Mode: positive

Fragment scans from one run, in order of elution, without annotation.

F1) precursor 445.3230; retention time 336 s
S (> 33 %): 91.0583	93.0742	95.0904	105.0732	117.0745	119.0897	131.0911	133.1066	145.1069	155.0919	159.1227	169.1052	171.1214	181.1099	183.1210	195.1243	197.1369	207.1223

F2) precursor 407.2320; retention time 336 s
S (> 33 %): 407.2342
M (8–33 %): 81.0764	131.9400	218.1370	233.0938	254.8661	356.8545
W (≤ 8 %): 124.0799	131.0916	141.9848	149.9642	159.0874	220.9933	243.1087	245.9122	278.8889	307.0962	322.1493

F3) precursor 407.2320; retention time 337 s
S (> 33 %): 407.2331
M (8–33 %): 167.9584	168.0928	209.8914	218.1321	243.0938
W (≤ 8 %): 121.1119	130.0713	143.0802	150.0227	191.1006	192.1351	208.1291	208.9940	241.0887	259.1164	263.1650	347.8562

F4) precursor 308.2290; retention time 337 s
S (> 33 %): 209.8806
M (8–33 %): 210.8883	227.8920
W (≤ 8 %): 86.0657	128.0646	129.0718	143.0886	169.1110	185.1266	192.8738	207.8854	209.9231	211.8792	228.8956	245.9111	250.9067	268.9204

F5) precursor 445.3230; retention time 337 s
S (> 33 %): 91.0592	93.0734	95.0894	105.0747	107.0869	119.0922	129.0754	131.0885	133.1064	143.0896	145.1077	169.1082	171.1208	181.1082	183.1239	195.1238	197.1400	209.1386

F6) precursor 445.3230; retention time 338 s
S (> 33 %): 91.0585	93.0750	95.0888	105.0742	117.0698	119.0895	129.0752	131.0916	133.1072	143.0904	145.1065	155.0914	159.1248	169.1077	171.1235	185.1408	193.1092	223.1559

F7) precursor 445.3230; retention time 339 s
S (> 33 %): 91.0589	93.0743	105.0746	107.0896	117.0741	119.0920	131.0896	133.1056	143.0911	145.1069	157.1071	169.1068	171.1246	183.1218	193.1075	195.1239	197.1388	207.1230

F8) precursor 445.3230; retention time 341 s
S (> 33 %): 91.0587	93.0727	105.0750	117.0750	119.0898	131.0909	133.1070	143.0933	145.1069	155.0905	157.1064	159.1226	169.1068	171.1241	181.1089	183.1220	185.1387	195.1236

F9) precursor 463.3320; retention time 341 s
S (> 33 %): 91.0579	93.0752	105.0752	107.0901	117.0754	119.0905	129.0739	131.0900	133.1062	143.0911	145.1062	155.0894	157.1062	159.1229	171.1226	181.1043	183.1234	185.1399

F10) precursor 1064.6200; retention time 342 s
S (> 33 %): 1000.6178	1001.6237
M (8–33 %): 1064.6210
W (≤ 8 %): 564.3163	677.4001	678.3983	684.4550	756.4321	858.5090	887.5307	928.6055	930.5338	931.5462	1002.6259

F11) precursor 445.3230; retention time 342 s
S (> 33 %): 91.0605	93.0746	95.0903	105.0740	107.0911	119.0898	129.0739	131.0900	143.0918	145.1054	155.0905	157.1062	159.1226	181.1062	183.1244	195.1251	197.1401
M (8–33 %): 117.0780

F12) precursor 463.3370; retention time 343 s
S (> 33 %): 91.0580	93.0735	95.0892	105.0746	107.0884	119.0905	131.0896	133.1067	143.0910	145.1056	169.1074	171.1228	181.1067	183.1221	185.1400	195.1200	197.1394
M (8–33 %): 147.1201

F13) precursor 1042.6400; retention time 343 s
S (> 33 %): 180.1097	227.1814	261.1374	324.2241	342.2372	360.2085	362.1467	437.3157	442.2770	455.3230	475.2400	524.3131	719.4236	978.6282
M (8–33 %): 244.1087	339.2935	411.2288	606.3322

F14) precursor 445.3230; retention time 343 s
S (> 33 %): 91.0589	93.0739	105.0739	117.0748	119.0909	128.0636	131.0882	133.1067	143.0919	145.1075	157.1072	169.1061	171.1231	183.1222	185.1407	197.1391
M (8–33 %): 79.0590	95.0895

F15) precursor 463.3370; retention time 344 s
S (> 33 %): 91.0590	93.0746	95.0909	105.0736	119.0906	131.0919	133.1061	143.0917	145.1059	147.1208	155.0899	157.1036	159.1199	169.1084	183.1210	185.1380	197.1408	225.1711

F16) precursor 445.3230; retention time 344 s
S (> 33 %): 91.0581	93.0735	95.0899	105.0729	107.0896	119.0909	131.0910	133.1071	143.0896	145.1066	157.1058	159.1212	169.1075	183.1249	185.1384	195.1192	197.1395	209.1366

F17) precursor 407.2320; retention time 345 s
S (> 33 %): 407.2316
M (8–33 %): 123.0972	153.1048	186.0696	213.0899	214.2512	350.8188	363.2101	364.2061
W (≤ 8 %): 137.9788	142.0628	206.9777	217.1358	236.1530	291.2009	329.2180	365.9362	392.0967

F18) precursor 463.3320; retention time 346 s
S (> 33 %): 91.0592	93.0750	95.0899	105.0751	117.0744	119.0900	131.0889	133.1049	143.0900	145.1059	147.1205	157.1067	159.1221	169.1068	171.1235	183.1193	195.1228	197.1389

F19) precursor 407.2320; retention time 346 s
S (> 33 %): 217.1273	363.2054	407.2322
M (8–33 %): 132.0940	160.0858	364.2117	365.1976	392.1263
W (≤ 8 %): 97.0784	141.0328	213.0908	214.0970	218.1260	218.1470	237.1703	243.1101	317.9136	320.8826

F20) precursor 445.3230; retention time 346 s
S (> 33 %): 91.0591	93.0751	95.0902	105.0747	107.0901	117.0736	119.0890	131.0903	133.1066	143.0918	145.1064	157.1077	171.1219	181.1080	183.1245	195.1243	197.1384
M (8–33 %): 129.0745

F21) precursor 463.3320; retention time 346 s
S (> 33 %): 91.0586	93.0736	95.0898	105.0754	107.0905	119.0892	131.0896	143.0921	145.1057	157.1040	159.1208	171.1236	183.1224	185.1381	195.1239	197.1380	209.1394	211.1549

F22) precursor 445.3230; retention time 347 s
S (> 33 %): 93.0737	105.0736	119.0896	131.0902	143.0926	145.1062
M (8–33 %): 91.0589	95.0882	107.0898	133.1061	155.0901	157.1062	171.1237	182.1117	183.1214	185.1375	195.1221	197.1414

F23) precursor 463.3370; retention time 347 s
S (> 33 %): 91.0574	93.0730	95.0904	105.0747	107.0892	117.0760	119.0889	131.0927	143.0921	145.1052	155.0919	157.1057	159.1230	171.1227	183.1242	185.1393	197.1366	209.1404

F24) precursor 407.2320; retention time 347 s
S (> 33 %): 363.2060	407.2344
M (8–33 %): 117.0746	213.0971	217.1291
W (≤ 8 %): 105.0791	107.0535	112.0570	173.0982	199.1539	207.1280	227.2048	242.2936	255.0306	257.1129	287.8576	297.1915	350.1950

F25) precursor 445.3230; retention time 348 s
S (> 33 %): 79.0580	91.0579	93.0747	105.0743	107.0912	117.0759	119.0898	131.0910	143.0918	145.1075	147.1220	157.1084	169.1080	171.1214	183.1248	195.1231	211.1564	221.1389

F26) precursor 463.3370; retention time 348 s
S (> 33 %): 91.0581	93.0738	95.0884	105.0736	107.0898	117.0757	119.0896	131.0892	133.1053	143.0929	145.1057	147.1195	157.1078	159.1180	171.1227	183.1240	185.1404	197.1402

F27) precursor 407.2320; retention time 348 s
S (> 33 %): 363.1994	407.2288
M (8–33 %): 213.0947	217.1235	338.8622	364.2021
W (≤ 8 %): 117.0738	140.0521	147.0842	158.9534	181.1048	214.0945	237.0870	243.1408	258.1261	297.1967	356.8926	391.2334

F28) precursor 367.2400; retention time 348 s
S (> 33 %): 91.0585	103.0590	119.0540
M (8–33 %): 77.0428	92.0621	93.0746	95.0545	105.0733	107.0538	117.0748	123.0481	128.0697	129.0735	131.0896	141.0752	143.0889	145.1058	147.0493

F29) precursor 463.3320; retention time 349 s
S (> 33 %): 91.0582	93.0739	95.0909	105.0741	107.0893	119.0902	129.0760	131.0902	133.1052	143.0898	145.1063	147.1214	157.1057	169.1077	171.1226	183.1236	185.1388	197.1396

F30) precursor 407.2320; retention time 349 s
S (> 33 %): 363.2024	364.2021	407.2302
M (8–33 %): 94.0691	117.0805	137.0775	213.0927	215.1106	217.1232	218.1271	243.1497	243.1888	271.7849	298.1945	307.9146	316.1983	391.2315
W (≤ 8 %): 134.0406
